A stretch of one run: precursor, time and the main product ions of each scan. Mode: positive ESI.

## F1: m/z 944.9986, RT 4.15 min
strong (>30%): 944.9856 898.5082 871.9523 864.2911 852.9208 716.1967 705.8601 697.0728 694.9592 679.3315 655.2890 573.2604 565.3250 565.2730 553.5140 552.7939 505.9323 495.2222 468.2982 460.2454 433.1603 431.1146 387.0497 380.1889 357.1289 320.1594 308.2070 274.0722 272.1239 231.0407 229.0595 201.1144 201.0636 182.0975 175.0886 86.0631

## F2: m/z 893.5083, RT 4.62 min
strong (>30%): 229.1353
medium (5-30%): 869.5129 813.4523 790.4665 741.3762 736.8580 729.0113 711.4434 701.7889 698.4085 680.3840 622.4655 599.2657 598.4047 592.8350 589.2875 585.3301 565.1456 514.1169 486.2825 457.2905 422.2409 366.1379 342.2449 277.1848 277.1360 257.1053 230.1351 229.1709 216.1398 198.8371 186.0683 175.9630 140.0415 101.0371 86.0613

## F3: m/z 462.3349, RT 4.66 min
strong (>30%): 282.2644
medium (5-30%): 460.2113 359.1493 348.9597 339.2024 325.2235 324.2777 314.2747 305.0982 300.2491 294.2747 290.6809 288.1004 285.0613 283.2676 265.2438 264.2526 258.2011 253.2519 252.9126 252.2545 229.9209 225.0870 218.0497 215.1091 194.9814 182.0331 180.0748 176.0026 130.0720 121.0691 120.0539 119.0551 107.0527 97.0611 85.0018

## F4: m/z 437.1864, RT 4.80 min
strong (>30%): 437.1847
medium (5-30%): 303.1068 120.0576
weak (<5%): 428.9299 419.1827 417.2760 407.1710 359.2775 342.8517 340.2211 310.2943 304.1099 281.1277 273.0957 248.9321 231.0801 226.1023 215.9382 207.0248 196.8097 191.0288 190.0244 176.0422 172.1178 162.9897 158.0449 151.9801 136.0544 132.9749 121.9218 121.0638 119.0555 108.0554 106.9828 106.0428 100.0361

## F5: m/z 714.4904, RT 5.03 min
strong (>30%): 283.2666 282.2625
medium (5-30%): 655.1924 616.3008 542.3116 527.2161 501.2482 422.3511 401.1583 337.2626 337.0944 311.1107 301.2809 300.2794 272.2945 265.8959 264.2468 252.2509 240.8986 233.1276 211.1887 206.0304 199.1455 184.0495 180.0854 167.9565 140.0555 135.0896 128.9563 112.0455 95.0497 86.0631
weak (<5%): 544.3270 359.9823 300.3386 246.0482

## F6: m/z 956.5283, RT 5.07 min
strong (>30%): 543.3201 542.3171
medium (5-30%): 567.3341 566.3141 543.4051 542.3890 484.2498 483.2417 184.0471 104.0719
weak (<5%): 694.2735 643.4055 544.3176 543.1901 542.1875 540.2975 531.2393 520.3316 485.2602 482.3199 479.2857 478.2883 460.2634 460.0581 441.2497 337.0931 272.1176 246.0796 146.9573 129.0784 120.9970

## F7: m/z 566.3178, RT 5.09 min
strong (>30%): 184.0503
medium (5-30%): 507.2405 481.2299 383.2485 361.2585 203.1613 146.9534 133.0676 104.0732
weak (<5%): 509.1946 508.2464 463.2105 438.2274 423.3695 384.2548 341.1754 291.7804 258.0879 241.1749 185.0509 161.0714 148.9635 129.0446 124.9695 121.0766 100.9692 95.0498 91.0134 90.9042 86.0608 69.8787

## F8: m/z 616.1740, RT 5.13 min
strong (>30%): 616.1714 558.1558 557.1653
medium (5-30%): 581.3040 567.3500 566.3419 559.2960 558.3044 534.8262 508.2559 507.2614 497.2285 483.2492 398.1974 393.9680 371.1841 352.2356 340.2798 339.2745 338.2438 337.2464 337.0858 313.2488 302.2935 286.9706 284.2765 269.1347 256.8325 243.1907 231.0922 204.0632 146.9604 123.0882 112.0119 104.0719 97.0631

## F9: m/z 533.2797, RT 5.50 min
strong (>30%): 339.2791 194.9812
medium (5-30%): 473.2629 472.2874 471.2758 375.0745 340.2817 271.2231 269.0241 249.0922 235.0625 196.9856 195.9820 194.9122 176.9665 163.1255 147.9553 135.0863 120.9314 107.0517 106.0532 104.0749 95.0499 83.0476
weak (<5%): 494.0777 477.3984 277.2810 206.1733 185.1313 170.8109 165.0678 164.9758 154.1721 149.1136 94.0404 86.0577

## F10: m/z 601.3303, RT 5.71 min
strong (>30%): 342.2972 341.2922
medium (5-30%): 599.4164 487.2699 419.3087 412.3200 395.1328 350.2495 343.2908 339.2755 332.1942 324.2418 321.2261 319.1038 317.0580 307.1086 274.0492 267.2563 263.0185 258.2586 255.0957 247.2191 213.0728 201.1539 191.0562 184.0452 179.1182 175.0069 165.1468 154.9829 146.9514 129.0760 127.0038 123.0838 98.9509 95.0497

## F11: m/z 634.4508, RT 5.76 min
strong (>30%): 184.0512
medium (5-30%): 617.4270 574.3943 506.2011 491.2667 461.2557 385.1555 354.1711 337.0910 313.2657 303.1430 298.2340 294.2305 291.2230 291.1355 273.2075 268.2875 251.0855 247.1380 242.2678 235.1184 221.1197 193.1010 185.0447 167.0820 161.1042 161.0159 150.0231 147.0497 133.0565 131.0399 122.0338 121.0320 120.0496 89.0198 87.0030

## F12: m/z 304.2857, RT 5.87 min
strong (>30%): 304.2840 80.0083
medium (5-30%): 302.2364 287.1325 270.2119 256.2368 212.2145 188.9240 186.0329 179.9680 169.0688 107.0135 81.0121 77.9940

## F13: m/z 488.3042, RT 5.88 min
strong (>30%): 446.2620 445.2622 176.9671
medium (5-30%): 485.1911 472.4068 452.3466 447.2719 445.9427 428.2915 427.2474 365.3278 365.2906 347.2798 347.2125 340.9949 315.2624 302.9176 294.3040 291.2504 291.1893 265.1604 244.2342 234.1211 233.1122 227.2366 226.2273 219.1460 203.1126 194.9801 189.9036 178.9824 173.0292 140.0366 139.8508 120.9360 109.0639

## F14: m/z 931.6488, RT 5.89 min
strong (>30%): 467.3249 466.3213
medium (5-30%): 806.4696 783.5707 765.5319 740.5504 726.3669 721.3073 714.5215 655.5558 640.4481 626.2052 622.3856 608.3755 607.3756 572.3644 514.2878 510.2859 466.1022 448.3124 423.2910 402.4252 339.2775 337.0951 315.0785 312.3098 295.3075 294.3524 294.2983 286.9742 270.2971 259.0610 198.0288 184.9606 181.0578 141.9988

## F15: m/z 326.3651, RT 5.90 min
strong (>30%): 326.3643 186.1983
medium (5-30%): 324.1559 293.1945 293.0719 292.8440 287.0956 252.1764 252.0723 243.0604 237.0201 223.1255 204.9872 187.2030 184.1827 183.1346 158.1673 139.9002 127.9152 97.0376 97.0086
weak (<5%): 324.8184 305.1953 284.2830 220.0506 211.0750 188.2252

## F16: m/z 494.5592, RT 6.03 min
strong (>30%): 494.5589
medium (5-30%): 338.3311 322.3242 320.3166 184.0512
weak (<5%): 492.3644 492.3287 488.0773 478.4890 474.3333 426.2621 418.7556 375.0473 367.3297 358.7163 341.3001 339.3239 321.3211 271.2764 270.2968 270.2612 267.1847 251.0319 243.2714 234.1853 206.0505 197.0581 185.1123 185.0500 172.9980 168.9967 154.9888 141.9942 135.9864 127.0039 105.0337

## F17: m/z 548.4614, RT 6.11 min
strong (>30%): 548.4606 270.2639 219.1538
medium (5-30%): 545.9263 540.0386 506.4157 447.3332 378.2690 376.3827 340.2835 308.3014 303.1827 289.2810 289.2253 288.2736 271.2653 270.2056 269.3109 237.1519 220.1584 177.0884 166.8324 151.9801 151.0501 144.0702 140.0391 121.0670 107.0178 104.0759 102.0531 85.0624
weak (<5%): 546.3862 348.3140 336.1302 314.1973 176.1029

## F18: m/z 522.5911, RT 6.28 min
strong (>30%): 522.5912
medium (5-30%): 520.5782 339.2796 270.3000
weak (<5%): 520.4745 509.1800 463.2191 440.3107 416.6674 409.1939 391.6672 364.4436 357.1781 355.2046 325.2489 322.6797 318.1779 300.3527 296.0921 284.2815 275.7108 270.2544 266.2789 236.1886 235.1692 208.0847 184.0513 183.1563 177.0832 176.0397 140.1145 134.9774 129.0378 119.0495 97.0690 81.0319

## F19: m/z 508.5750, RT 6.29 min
strong (>30%): 508.5746
medium (5-30%): 256.2428
weak (<5%): 506.5029 485.0474 482.8914 481.8217 471.2590 459.3720 443.2984 438.2233 432.4991 409.2301 407.6993 382.8610 367.1393 357.4036 318.1248 315.7252 284.2806 282.2972 275.2752 257.2854 239.1555 228.2090 223.0367 197.1112 188.0481 184.0539 160.1919 148.0593 114.0585 111.0879 107.0631 104.0740 85.0019 81.0319

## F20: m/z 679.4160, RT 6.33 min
strong (>30%): 679.4158 607.3824 551.3250
medium (5-30%): 677.3912 664.4512 663.4502 608.3907 552.3251 496.2688 495.2646 416.1697 353.2605 349.1973 325.1753 184.0512 86.0613
weak (<5%): 677.6919 665.4752 651.6259 609.3873 607.4626 584.3953 553.3276 533.4207 494.3251 473.2159 469.0218 450.2274 440.2019 351.2813 349.1619 343.1981 336.2325 324.1835 245.1263 165.0269

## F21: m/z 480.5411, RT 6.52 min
strong (>30%): 480.5440
medium (5-30%): 448.1877 256.2450 228.2479 198.0137 121.0692 98.0314 85.0642 84.9927
weak (<5%): 478.3758 477.4718 468.3243 467.4642 466.3002 462.4874 434.4316 433.9801 412.3686 298.3025 273.1680 259.2597 257.2454 256.2834 254.2660 254.0934 254.0681 242.2643 237.1274 230.2346 229.2131 215.1209 198.1424 150.9963 123.0794 121.0320 102.0551

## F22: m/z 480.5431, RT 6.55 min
strong (>30%): 480.5423
medium (5-30%): 376.0448 313.1689 295.3430 271.7403 270.3002 257.2495 256.2874 256.2494 205.0356 183.0861 179.0463 84.9871
weak (<5%): 478.2538 464.5029 437.4947 415.1991 380.3633 339.0558 328.1195 312.3145 281.2742 258.2513 255.2735 254.9338 251.0191 241.8005 241.0807 237.1272 228.2069 227.2486 167.0199 133.0459 116.0762 88.0411 85.0623

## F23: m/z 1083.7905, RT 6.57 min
strong (>30%): 554.3883 553.3840
medium (5-30%): 555.3893 313.1680
weak (<5%): 612.4475 531.7776 436.7632 140.0390

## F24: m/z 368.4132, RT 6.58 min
strong (>30%): 368.4149
medium (5-30%): 366.3661 350.3351 349.3386 324.3048 308.1512 301.7770 280.2881 257.2021 242.2676 216.0695 213.0916 210.0998 189.0663 188.0806 173.0764 127.0733 109.0682 85.0275 53.9075
weak (<5%): 365.2064 303.7765 286.1129

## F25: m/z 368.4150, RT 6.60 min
strong (>30%): 368.4140
medium (5-30%): 351.1771 339.2468 336.3784 327.0226 325.3243 324.3205 322.3192 320.7186 296.3112 294.1182 276.8377 257.2504 255.2009 241.0623 237.1001 224.2767 215.1590 186.1282 184.0562 161.1118 160.8671 138.0954 129.0695 109.0621 107.0261 97.0318
weak (<5%): 322.7870

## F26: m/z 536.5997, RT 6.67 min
strong (>30%): 536.6040 282.2668
medium (5-30%): 534.5454 532.6267 527.6696 520.5289 510.9894 492.5544 491.1700 478.5501 458.7672 443.1812 420.4580 402.1628 400.8163 391.9545 300.2932 284.2856 284.2029 283.2712 282.8338 281.2796 270.2992 268.2880 268.2648 264.2455 254.2394 244.0815 223.0397 196.0547 184.8636 172.0970 148.9971 147.0353 138.0720 86.9603

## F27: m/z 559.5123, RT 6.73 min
strong (>30%): 559.5140
medium (5-30%): 557.4988 557.3919 556.3754 539.4288 529.2457 518.5075 503.5653 501.4174 493.0172 457.2606 445.2464 419.2346 362.2642 357.0613 338.8947 319.2886 293.8622 286.0558 285.2594 284.2798 263.0508 227.2157 219.1873 203.9353 184.0425 178.1430 177.0990 162.9719 139.0479 133.0368 119.0559 104.0860 104.0718 98.9491 89.0235

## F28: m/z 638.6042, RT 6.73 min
strong (>30%): 638.6015 311.2806 284.2523 283.2473
medium (5-30%): 621.7316 617.6418 603.5225 603.5065 560.4059 519.5039 509.1705 509.0718 495.4170 464.5202 453.1549 385.2098 339.2713 313.2864 312.2847 296.2834 283.2081 282.3088 280.2982 269.2811 268.2841 261.0972 254.2296 245.8425 242.2088 241.2074 239.8876 239.0600 151.1258 146.8736 128.0772 127.0576

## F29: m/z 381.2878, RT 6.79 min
strong (>30%): 350.3912 338.3207 303.7594 299.1891 296.3554 282.2556 282.1253 280.8411 275.0937 271.3048 270.2906 266.1588 243.2683 239.0693 235.1203 230.0839 224.0919 214.2354 211.0896 207.0792 189.1430 176.1874 161.1142 158.1624 157.0591 156.0640 146.0555 141.0386 130.1288 126.1225 125.0395 121.0429 109.0710 107.0631 79.0285

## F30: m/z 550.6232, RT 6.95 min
strong (>30%): 550.6237 313.1680
medium (5-30%): 548.6152 548.5581 534.5472 431.9571 383.3002 377.3143 314.1722 298.3377 284.2629 268.2873 264.2516 256.2452 240.0754 141.1590 120.9641
weak (<5%): 509.5634 506.5496 470.0206 435.3518 369.3057 354.1895 309.3109 301.2109 301.0246 281.2875 280.2781 229.1588 186.0574 163.9608 149.1037 127.1069 122.0293 109.0683 87.0047

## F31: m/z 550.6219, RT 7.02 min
strong (>30%): 550.6247
medium (5-30%): 548.5303 534.5620 532.5557 508.5528 498.2856 497.9689 461.2995 419.2266 415.2681 405.2820 383.3187 363.1613 315.1987 313.1737 313.1268 310.2977 309.2725 303.0043 298.3308 296.2809 295.6917 286.1801 282.2638 278.2715 270.3036 268.2776 264.7820 264.2488 251.0286 197.0524 195.0952 177.8698 97.0650 89.0254 81.0300

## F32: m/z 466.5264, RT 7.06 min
strong (>30%): 466.5293
medium (5-30%): 464.5087 463.7238 462.3891 451.5188 450.4962 450.4085 448.7224 444.3703 441.3831 433.2722 432.2838 377.2411 366.1380 363.1389 353.1466 347.8948 341.1936 327.0762 313.1445 300.9075 255.2261 254.2686 244.2491 242.2275 230.2346 228.0858 224.1098 215.2055 214.2062 209.1299 207.0276 149.0456 137.1040 135.0882 82.9534

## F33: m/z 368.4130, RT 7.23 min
strong (>30%): 368.4152
medium (5-30%): 353.3486 353.1576 352.3467 343.0209 338.8765 337.7210 324.3349 324.3098 305.9599 291.8752 267.1065 254.2233 215.0625 214.1014 213.0856 209.0378 208.9918 184.8688 125.0728
weak (<5%): 366.4345 366.4041

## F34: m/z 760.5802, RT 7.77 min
strong (>30%): 184.0513
medium (5-30%): 724.6481 701.5092 686.0263 673.6642 667.7796 664.7317 661.0925 658.9680 658.6924 647.7585 595.7179 553.5230 530.9296 530.7189 509.9016 500.9408 478.3145 468.0184 464.7855 432.2213 393.1394 393.1000 370.1771 353.1089 337.1512 282.9604 277.1283 243.1068 215.1148 215.0128 214.1449 197.1025 186.0953 159.0687 120.0451

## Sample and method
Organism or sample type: Homo sapiens
Acquired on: maXis
Material: sputum
Method: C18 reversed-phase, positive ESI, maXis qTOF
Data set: Cross Sectional CF Sputum Samples
Accession: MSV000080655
